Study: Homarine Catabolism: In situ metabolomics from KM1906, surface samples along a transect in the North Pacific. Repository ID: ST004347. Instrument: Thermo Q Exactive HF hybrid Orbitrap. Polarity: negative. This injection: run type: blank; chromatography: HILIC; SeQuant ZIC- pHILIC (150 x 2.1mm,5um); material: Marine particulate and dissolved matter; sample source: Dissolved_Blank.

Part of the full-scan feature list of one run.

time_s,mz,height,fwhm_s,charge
922,140.046,5.9e4,11,-
922,72.008,5.8e4,7,-
923,212.017,1.4e5,66,-
923,124.007,6.3e4,13,-
923,146.024,4.1e4,6,-
924,136.051,3.2e5,8,-
925,283.629,7.1e4,97,-
926,158.016,5.8e4,6,-
927,258.921,3.1e5,189,-
927,112.998,7.1e4,37,-
928,206.163,5.5e4,7,-
930,146.097,7.4e4,31,-
930,61.036,7.3e4,32,-
931,298.914,2.5e5,186,-
931,65.997,1.1e5,30,-
931,143.070,8.6e4,123,-
931,215.082,6.4e4,10,-
931,299.913,6.2e4,11,-
931,227.038,1.1e5,65,-
931,360.888,6.9e4,8,-
931,290.894,6.6e4,12,-
932,110.043,5.8e4,7,-
932,234.921,5.2e4,12,-
933,192.911,1.5e5,98,-
933,235.121,6.9e4,6,-
934,133.051,1.9e5,6,-
934,212.240,1.2e5,58,-
934,146.071,9.4e4,14,-
934,96.008,9.2e4,31,-
935,120.056,3.1e5,5,-
935,148.051,3.0e5,9,-
935,130.040,2.7e5,5,-
935,121.051,2.6e5,14,-
935,157.051,2.5e5,10,-
935,118.040,2.3e5,5,-
935,186.078,1.6e5,11,-
935,187.062,1.3e5,16,-
935,202.073,1.1e5,11,-
935,119.024,1.1e5,8,-
935,335.902,9.9e4,36,-
935,420.855,8.6e4,40,-
935,173.083,7.8e4,18,-
935,164.082,7.1e4,10,-
935,133.040,7.0e4,9,-
935,146.035,6.6e4,11,-
935,190.073,5.7e4,15,-
936,414.876,7.8e4,75,-
936,198.078,7.5e4,20,-
936,129.030,6.1e4,15,-
936,197.957,5.4e4,9,-
936,123.985,5.2e4,8,-
938,107.024,1.6e5,14,-
938,111.019,8.9e4,11,-
938,337.898,6.5e4,22,-
938,63.961,5.8e4,4,-
938,133.059,5.6e4,8,-
938,77.968,5.4e4,47,-
938,357.884,4.9e4,7,-
939,136.051,2.7e5,21,-
939,82.029,2.4e5,5,-
939,358.881,1.9e5,68,-
939,159.067,1.8e5,15,-
939,150.066,1.8e5,7,-
939,124.051,1.7e5,10,-
939,111.055,1.7e5,8,-
939,110.035,1.6e5,16,-
939,97.040,1.4e5,7,-
939,108.019,1.2e5,15,-
939,114.019,1.1e5,20,-
939,149.046,1.1e5,11,-
939,67.029,9.1e4,6,-
939,113.034,7.2e4,7,-
939,201.078,7.2e4,9,-
939,78.958,7.2e4,28,-
939,262.908,6.2e4,19,-
939,61.009,5.6e4,12,-
939,155.909,4.4e4,8,-
940,300.904,6.0e4,20,-
941,61.970,6.5e4,17,-
941,275.935,6.1e4,25,-
941,123.941,5.1e4,17,-
942,131.035,2.9e5,7,-
942,162.066,2.2e5,8,-
942,90.009,1.7e5,17,-
942,175.062,1.6e5,19,-
942,172.062,8.4e4,13,-
942,161.046,8.2e4,15,-
942,144.056,8.2e4,18,-
942,123.919,4.3e4,8,-
943,99.044,6.6e4,27,-
943,165.018,6.4e4,13,-
943,113.060,5.8e4,15,-
945,118.941,8.2e4,35,-
945,103.998,5.8e4,10,-
946,99.925,1.1e5,14,-
946,261.150,6.0e4,6,-
946,180.958,5.1e4,6,-
946,235.121,7.7e4,8,-
946,360.888,5.7e4,9,-
947,274.881,8.6e4,59,-
